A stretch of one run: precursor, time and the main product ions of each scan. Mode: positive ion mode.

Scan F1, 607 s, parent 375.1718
mz,intensity
319.1092,100
375.1719,52
263.0465,50

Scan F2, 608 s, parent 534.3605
mz,intensity
433.2399,100
489.3026,66
377.1778,50
432.2373,38
376.1747,37
534.3601,23
488.2989,10
375.1693,8
431.2335,4
474.8707,4
461.2188,2
254.1849,2
518.8321,2
522.9571,2
235.2222,2
243.2349,2
259.7781,1
318.2724,1
470.7939,1
190.7812,1
97.8827,1

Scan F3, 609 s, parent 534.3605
mz,intensity
489.3164,100
488.3909,24
433.2755,19
432.2554,9
490.2419,2
487.5010,2
461.2391,1
431.2851,1

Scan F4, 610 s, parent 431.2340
mz,intensity
375.1721,100
98.9842,88
208.9529,37
319.1091,30
210.9500,18
361.0255,11
343.0152,7
320.9197,6
149.0448,4
395.2934,4
263.0450,4
431.2316,3
318.9236,2
359.0300,2
97.0651,1
341.0167,1
212.9281,1
367.2958,1
151.0431,1

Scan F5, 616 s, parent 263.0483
mz,intensity
245.0749,100
205.1223,22
245.9850,15
203.1903,15
221.9617,15
147.1712,12
207.1176,11
220.8728,10
195.1369,7
175.1109,6
151.1521,6
121.0813,5
123.0838,5
135.1021,5
227.1860,5
162.9676,5
193.1780,4
244.2363,4
93.1116,4
179.1469,3
127.1442,3
233.1846,3
149.0520,3
109.1063,3
183.1337,3
217.2373,3
143.1778,3
134.1695,2

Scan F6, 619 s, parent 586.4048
mz,intensity
487.3892,100
541.4150,22
526.2214,20
569.4589,19
568.2289,18
523.4073,15
563.4632,12
545.2367,9
431.3090,8
540.7692,6
499.3387,5
465.2459,5
489.3080,5
275.2618,5
505.3641,4
365.0034,4
545.9940,4
255.1426,4
524.9759,3
490.1768,3
488.2030,3
423.3904,3
381.2251,3
524.0635,3
231.1071,3
551.1536,3
367.3885,2
411.3304,2

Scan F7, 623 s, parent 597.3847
mz,intensity
574.4073,100
579.2705,69
552.2933,64
575.2542,46
553.1833,19
513.1379,19
454.4652,16
541.2879,16
537.3522,14
511.5867,13
533.3594,12
539.4894,12
514.8052,12
516.4916,11
521.4857,10
409.2280,9
309.1416,9
562.0511,9
457.8554,9
342.3488,9
580.2027,9
588.6041,9
478.3834,9
304.2447,8
589.3804,8
506.3757,8
416.4831,7
482.3150,7

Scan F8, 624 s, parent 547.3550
mz,intensity
133.0858,100
405.3114,19
134.0898,17
375.1595,16
177.1125,16
489.2746,10
203.1454,9
177.0306,9
372.2372,8
147.0815,8
165.2066,7
306.0925,7
305.7556,7
215.8948,7

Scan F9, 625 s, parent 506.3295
mz,intensity
461.2205,100
433.2399,64
377.1779,44
489.3024,31
376.1747,29
432.2377,21
375.1733,6
353.1866,5
123.0808,2
339.7716,2
144.0251,2
217.8692,2
212.7908,2
113.0622,2

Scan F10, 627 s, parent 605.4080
mz,intensity
547.3938,100
596.5536,16
546.4130,14
582.5071,5
265.2146,2
548.3329,2
545.3298,2
587.4843,1
592.5269,1
560.4509,1
588.3925,1

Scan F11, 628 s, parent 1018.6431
mz,intensity
532.2422,100
878.5577,78
1000.6108,57
958.9502,38
735.1569,31
982.7137,25
974.0349,22
743.2961,21
872.5120,20
892.1942,19
651.6395,19
982.0580,17
813.5264,17
531.3036,16
666.0317,16
899.2178,16
774.7151,15
600.4562,15
916.6871,14
931.6345,14
930.7067,13
963.9633,13
308.9334,12
933.4719,12
970.3914,11
852.6193,11
961.1082,10
1001.4750,10

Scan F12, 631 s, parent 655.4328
mz,intensity
545.3865,100
597.3792,56
655.4254,35
599.3843,22
637.4317,13
470.3523,11
598.3231,10
371.3840,10
610.3466,8
461.3550,8
638.4074,7
596.1938,7
543.6083,6
579.1725,6
505.1041,6
369.4501,5
341.3462,5
194.9607,5
515.2743,4
592.2772,4
476.7328,4
608.1592,4
553.5590,4
569.1917,4
551.1990,4
469.3727,4
557.3865,4
626.4435,4

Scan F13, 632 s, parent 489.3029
mz,intensity
377.1782,100
376.1749,62
433.2414,16
320.1127,15
321.1149,12
375.1708,11
319.1065,5
432.2390,4
186.1079,2
267.1202,1
173.8709,1
104.9644,1
301.2652,1
288.3473,1
112.8416,1
100.9474,1
467.9338,1

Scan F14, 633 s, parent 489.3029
mz,intensity
433.2363,100
432.2518,29
377.1491,11
376.1547,7
431.2257,3
434.2021,2
444.3346,1

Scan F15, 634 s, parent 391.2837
mz,intensity
279.0863,100
148.9408,91
113.0487,36
167.0059,26
261.0792,19
373.1991,8
335.0801,4
346.1410,4
279.8050,3
327.9850,2
237.2435,1
246.9791,1

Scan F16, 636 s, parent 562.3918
mz,intensity
517.3918,100
487.3299,88
544.2993,38
545.2807,34
499.3648,28
553.6323,27
489.4081,20
503.5724,11
506.3215,10
288.9573,7
431.2125,7
527.3500,7
530.4723,7
123.1113,6
475.3568,6
488.1663,6
245.1212,6
502.3604,6
555.2717,5
461.2444,5
363.2650,5
520.6105,5
457.7886,5
526.4788,5
540.5768,5
483.3326,5
238.8310,4
421.9295,4

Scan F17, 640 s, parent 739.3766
mz,intensity
722.6410,100
721.3567,52
554.5063,39
703.4139,29
545.5375,26
679.2311,23
595.8984,22
652.3883,22
681.3495,17
353.6544,15
414.7051,15
616.4850,14
694.7950,13
500.4336,13
504.2164,12
665.3315,11
696.2134,11
623.2378,10
453.2867,9
583.4675,9
677.5536,9
634.7219,9
219.0822,9
455.4682,8
341.2924,8
536.6053,8
523.7123,8
709.1267,8

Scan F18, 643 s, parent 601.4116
mz,intensity
543.2393,100
583.3556,93
584.3132,84
545.2935,80
541.3829,62
556.6376,48
488.3547,36
538.3802,36
560.3092,32
593.0435,32
487.3693,30
555.5384,29
502.4171,28
524.9171,28
479.9463,26
504.3927,25
546.2889,25
263.1473,24
570.6837,24
221.1608,23
509.2905,23
379.2883,21
569.4209,18
503.4584,18
544.5162,18
285.1032,16
217.2036,16
295.1154,16

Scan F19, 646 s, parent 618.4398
mz,intensity
560.4568,100
601.4344,41
132.0879,36
596.2057,29
600.3516,27
546.4556,25
559.7433,21
519.4070,16
573.3271,12
558.5763,11
537.3491,10
555.3190,10
491.3742,9
416.4247,8
582.8204,8
562.3521,7
520.5098,7
369.1260,6
539.4144,6
606.8505,6
529.6810,6
500.8547,5
574.2842,5
133.0463,5
533.3618,5
545.3812,5
577.2057,5
511.7493,5

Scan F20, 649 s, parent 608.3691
mz,intensity
590.5008,100
591.4358,84
563.3725,38
560.8700,34
510.4601,25
487.3132,20
507.4404,20
552.3785,20
545.3622,16
411.0614,15
503.3054,15
535.3284,14
184.0294,14
565.5204,13
267.2405,13
573.1230,12
485.3167,11
492.3413,11
550.4547,11
553.2109,11
534.1963,10
501.4166,10
593.0330,10
477.2670,9
548.2085,9
221.9362,9
581.3048,9
586.5238,8

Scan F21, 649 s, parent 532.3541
mz,intensity
375.1714,100
431.2339,76
487.2962,27
532.3535,5
319.1086,5

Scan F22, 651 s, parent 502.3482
mz,intensity
133.0856,100
177.1116,41
446.2180,25
203.1423,23
431.1982,17
283.1751,13
147.0800,11
221.1379,11
239.1488,10
102.0675,10
327.2000,8
191.1058,8
124.0803,7
390.1515,7
487.2590,7
273.2205,6
199.1250,6
218.1670,6
175.0960,6
371.2263,5
415.2552,5
155.0984,5
173.0951,5
131.0698,5
235.1316,5
459.2776,4
375.1349,3
195.1219,3

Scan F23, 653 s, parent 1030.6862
mz,intensity
133.0856,100
177.1122,21
131.0702,15
175.0959,11
650.5881,9
273.2188,7
924.8071,6
129.9530,6
352.1671,6
869.5920,6
93.1006,6
359.7871,5
1027.1711,5
192.1739,5
380.7136,5
153.8135,5
812.2975,5
158.9715,5
555.4122,5
526.3205,5

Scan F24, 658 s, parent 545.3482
mz,intensity
529.2460,100
536.8923,71
526.6248,53
482.2946,46
528.2892,43
447.4128,43
527.4464,41
413.2422,36
484.5482,29
489.1071,29
373.3862,25
318.1245,23
312.1733,20
261.0300,18
276.1867,18
279.3507,18
513.5202,17
275.3199,15
449.3208,14
321.2335,12
374.1473,12
462.9700,11
455.0866,11
530.4992,8
463.8167,5

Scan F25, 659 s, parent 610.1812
mz,intensity
285.0091,100
355.0690,96
221.0836,65
149.0446,50
299.0613,43
281.0506,32
239.0942,28
400.9837,27
266.9981,18
344.9753,16
418.9940,16
167.0549,9
415.0367,7
225.0426,6
268.9782,6
326.9648,4
147.0652,3
359.0279,3
425.3274,3
339.0399,2
375.1557,2
479.5454,1
307.6778,1
227.1166,1
486.3102,1

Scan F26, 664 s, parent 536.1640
mz,intensity
299.0614,100
281.0508,80
415.0361,58
149.0446,47
359.0283,14
344.9762,13
341.0173,12
221.0840,11
503.1053,11
223.0632,10
167.0553,9
434.2438,9
490.3050,6
239.0944,5
326.9656,4
377.1787,4
491.3082,4
378.1801,4
435.2450,3
433.2384,3
147.0654,3
297.0816,3
225.0427,2
355.0699,2
376.1700,2
379.1860,1
283.0317,1

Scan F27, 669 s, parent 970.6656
mz,intensity
925.6025,100
687.5961,15
643.4785,14
599.4846,11
731.4912,7
775.5831,6
353.2642,6
265.1696,6
555.4247,6
511.4886,4
441.3539,4
467.3872,4
469.4207,4
309.1473,4
799.4954,4
485.3951,3
317.2516,3
819.6317,3
863.4995,3
926.4004,3
907.7460,2
343.2970,2
934.5270,2
513.4907,2
397.2797,2
341.2354,2
415.3276,2
379.2328,2

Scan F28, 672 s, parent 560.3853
mz,intensity
515.4557,100
552.0237,72
542.3440,59
543.2802,44
497.4748,33
487.4093,32
403.2585,23
501.2017,19
341.3777,19
502.3688,19
504.3280,16
479.4536,15
469.2712,13
266.2861,11
410.8231,10
368.1602,10
123.0854,10
402.2103,9
367.3439,9
468.3205,9
327.0897,9
503.2780,9
375.7420,8
331.3274,8
351.2144,8
272.2006,8
397.9404,7
439.1360,7

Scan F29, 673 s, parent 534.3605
mz,intensity
489.3144,100
488.3685,41
433.2416,19
432.2706,13
487.4679,4
431.2905,3
490.3083,3

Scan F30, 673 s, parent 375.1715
mz,intensity
319.1094,100
263.0467,62
375.1721,44

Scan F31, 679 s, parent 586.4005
mz,intensity
487.3215,100
569.5164,69
523.3311,53
526.3058,21
505.3312,20
431.2393,17
568.4222,17
541.4196,13
551.4027,10
359.4461,8
441.5284,8
500.4643,7
542.7230,7
488.1623,7
467.2272,7
501.7195,6
279.2645,6
453.5495,6
465.0213,6
556.9525,6
407.3806,5
268.2111,5
529.1382,5
358.2428,5
540.4674,5
473.2520,5
452.1360,5
544.8455,4

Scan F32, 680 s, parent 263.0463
mz,intensity
245.1440,100
221.9693,14
123.1130,13
220.9935,13
121.0997,11
226.9894,9
203.1974,8
246.0473,8
217.8914,8
235.1471,7
217.1603,7
182.0657,6
165.0289,6
141.0918,5
171.1650,5
189.1860,5
215.0322,4
147.1847,4
191.1979,4
205.0893,4
135.1188,4
111.0754,4
247.0415,4
150.1020,3
244.0946,3
151.0607,3
206.0356,3
127.1037,3

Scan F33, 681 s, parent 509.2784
mz,intensity
453.2053,100
454.2179,18
464.2313,13
491.3285,10
490.5371,6
486.1195,3
431.7981,3

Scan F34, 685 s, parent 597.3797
mz,intensity
588.9036,100
552.4045,66
589.5590,61
579.0633,32
580.5031,31
534.3806,27
597.3795,24
344.2043,19
579.7379,18
551.5554,17
565.3929,15
300.3025,15
591.1699,14
355.1573,13
516.5462,10
561.4128,10
295.8669,9
525.3068,9
485.2729,8
563.7704,8
377.8638,8
515.1755,7
553.2488,7
539.4110,7
323.1956,7
521.3168,7
496.1912,7
387.3615,6

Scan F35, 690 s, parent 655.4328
mz,intensity
545.4389,100
599.3087,81
597.3085,56
655.4349,47
637.4995,21
543.2914,14
610.6653,13
595.2058,11
470.2939,11
592.5804,9
581.4134,8
567.4165,7
191.2212,6
203.1202,6
607.4917,5
638.4113,5
535.3124,5
600.2511,5
579.6567,5
525.3010,5
433.0279,4
539.4287,4
608.7101,4
574.5714,4
259.1553,4
647.0759,4
623.3708,4
254.9979,4

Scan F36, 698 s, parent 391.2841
mz,intensity
279.0492,100
148.9465,96
113.0484,40
261.1469,18
167.0081,17
373.2912,6
346.0909,4
333.1628,2
279.8472,2
237.1689,2
328.1723,1
335.1131,1
356.2766,1

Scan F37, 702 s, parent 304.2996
mz,intensity
119.0350,100
184.1579,95
286.1500,36
287.1416,34
259.1147,16
241.1898,10
113.1247,7
136.1276,6
268.2579,5
244.1464,5
262.2666,5
141.1557,3
230.2077,3
246.2430,3
183.1482,3
274.0911,3
185.2290,3
263.2729,3
101.0551,2
242.1846,2
114.1111,2
245.2307,2
122.1044,2
238.1492,2
165.1985,2
204.1453,2
260.1120,2
264.0076,1

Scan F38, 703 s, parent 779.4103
mz,intensity
331.1833,100
185.0354,16
187.0407,12
647.4291,5
199.1046,3
593.3286,3
747.4286,2
594.4698,2
332.3401,2
256.1247,2
641.8254,2
761.3835,1
734.5465,1

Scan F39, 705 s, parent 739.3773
mz,intensity
721.4086,100
703.2894,43
545.4606,40
554.6275,34
640.3694,33
641.5091,33
679.4164,31
652.3811,30
712.2712,30
722.3998,28
653.4800,25
681.7955,25
643.8689,24
252.7170,21
559.0861,17
716.5470,17
195.0114,17
505.5268,16
691.0892,16
654.3766,16
669.1917,15
535.5353,15
657.4998,15
459.0656,15
598.6472,14
696.5022,13
560.3632,13
307.0480,13

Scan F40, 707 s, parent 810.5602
mz,intensity
793.5536,100
625.5260,24
643.5410,10
599.4899,9
555.3818,6
792.5541,5
687.5145,5
511.4789,5
731.5250,3
775.5848,3
794.3534,3
353.2794,3
176.9996,2
723.5551,2
309.2132,2
467.3569,2
265.1963,2
513.3613,2
397.1865,2
371.1832,2
220.9969,1
469.4341,1
603.6818,1
425.2415,1
415.2581,1
802.2286,1
297.1922,1
485.4339,1

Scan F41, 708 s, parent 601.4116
mz,intensity
509.2034,100
198.9734,56
115.1230,35
452.1711,14
450.1546,12
405.9232,7
196.7959,7
154.0373,7
376.1613,6
383.4607,6
495.5416,6
198.2403,6
150.9060,6
449.1483,6
131.9588,5

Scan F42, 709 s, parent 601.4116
mz,intensity
509.3163,100
584.5300,41
450.1416,29
583.4037,26
510.1696,17
198.9804,15
503.4071,14
452.2305,13
538.5073,12
560.1323,9
488.3775,9
540.9216,9
449.2959,9
393.1597,8
513.5725,8
313.3280,7
546.1616,7
543.4354,7
565.3807,6
545.2325,6
520.4720,6
384.4282,6
556.4332,6
461.3337,5
527.3275,5
228.2361,5
542.1865,5
451.0624,4

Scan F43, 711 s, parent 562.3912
mz,intensity
545.3856,100
517.2199,35
544.4178,13
499.4410,12
553.4277,11
449.1416,5
502.4359,4
457.4002,4
481.3530,4
332.1459,3
487.3164,3
475.3004,3
465.3268,3
526.3327,3
133.0026,3
503.3650,2
546.1970,2
464.2990,2
506.1176,2
209.1401,2
447.3190,2
477.9337,2
527.2127,2
505.1936,2
514.8550,2
175.0523,2
403.2640,2
554.3742,2

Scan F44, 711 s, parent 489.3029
mz,intensity
377.1776,100
376.1750,59
321.1147,19
320.1130,15
433.2399,12
375.1716,7
319.1083,5
461.7451,2
192.9808,2
348.0561,2
340.3434,2
191.0594,2
133.9497,2

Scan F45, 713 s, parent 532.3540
mz,intensity
375.1720,100
431.2344,83
487.2969,27
532.3543,5
319.1098,4

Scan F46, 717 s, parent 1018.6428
mz,intensity
531.4104,100
1001.6486,77
878.8257,74
532.4161,68
987.9552,49
956.6842,43
606.5220,36
933.6235,34
410.2366,25
676.0594,24
1000.3441,24
605.3710,24
955.7863,23
975.1373,20
872.6993,19
774.6274,19
309.2933,19
883.3364,18
983.2622,18
603.5316,18
800.6029,18
896.7340,16
931.4414,14
918.9062,13
1002.7676,13
265.1842,13
731.6604,13
489.3087,8

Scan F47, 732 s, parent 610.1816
mz,intensity
355.0692,100
285.0092,37
221.0837,32
299.0613,22
149.0446,22
281.0506,16
239.0944,14
400.9842,13
415.0359,9
418.9948,8
266.9984,7
344.9755,6
167.0551,4
225.0423,3
425.3250,2
359.0288,1
268.9802,1
184.0729,1
489.0553,1
373.0800,1
508.2718,1
339.0398,1
147.0659,1

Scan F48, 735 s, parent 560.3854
mz,intensity
487.4205,100
515.3167,86
552.1194,34
543.2486,30
479.2862,28
435.3661,25
497.2915,21
318.2815,19
344.1845,18
403.3542,17
402.0294,17
542.3516,17
365.1961,13
430.2527,13
518.2369,13
503.9042,13
209.1566,12
444.3754,12
471.3117,12
245.1646,12
291.9635,11
269.1230,10
472.2094,10
175.1828,10
516.3794,9
501.5217,9
400.2864,8
427.2461,8

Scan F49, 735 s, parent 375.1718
mz,intensity
319.1092,100
375.1718,53
263.0465,51

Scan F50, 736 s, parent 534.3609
mz,intensity
433.2396,100
377.1775,95
376.1746,78
432.2373,42
489.3026,38
375.1710,17
534.3573,9
488.3003,4
405.4485,4
321.1151,4
532.3366,4
431.2395,4
138.0119,3
475.3505,3
105.9080,3
510.8541,3
360.1455,2
191.0973,2
480.4187,2

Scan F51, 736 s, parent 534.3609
mz,intensity
489.3053,100
488.3470,43
433.2441,18
432.2576,15
489.9131,6
487.4331,3
431.2464,3
377.2664,1

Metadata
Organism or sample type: Mus musculus
Instrument: LTQ Orbitrap Velos Pro
Study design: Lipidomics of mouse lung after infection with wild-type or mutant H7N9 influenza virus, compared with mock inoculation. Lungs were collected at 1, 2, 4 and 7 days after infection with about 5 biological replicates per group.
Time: 1 days
Method: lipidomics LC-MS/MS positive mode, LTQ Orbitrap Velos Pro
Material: lung
Project: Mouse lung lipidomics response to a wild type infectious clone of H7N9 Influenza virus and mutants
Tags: omics, lipidomics, H7N9
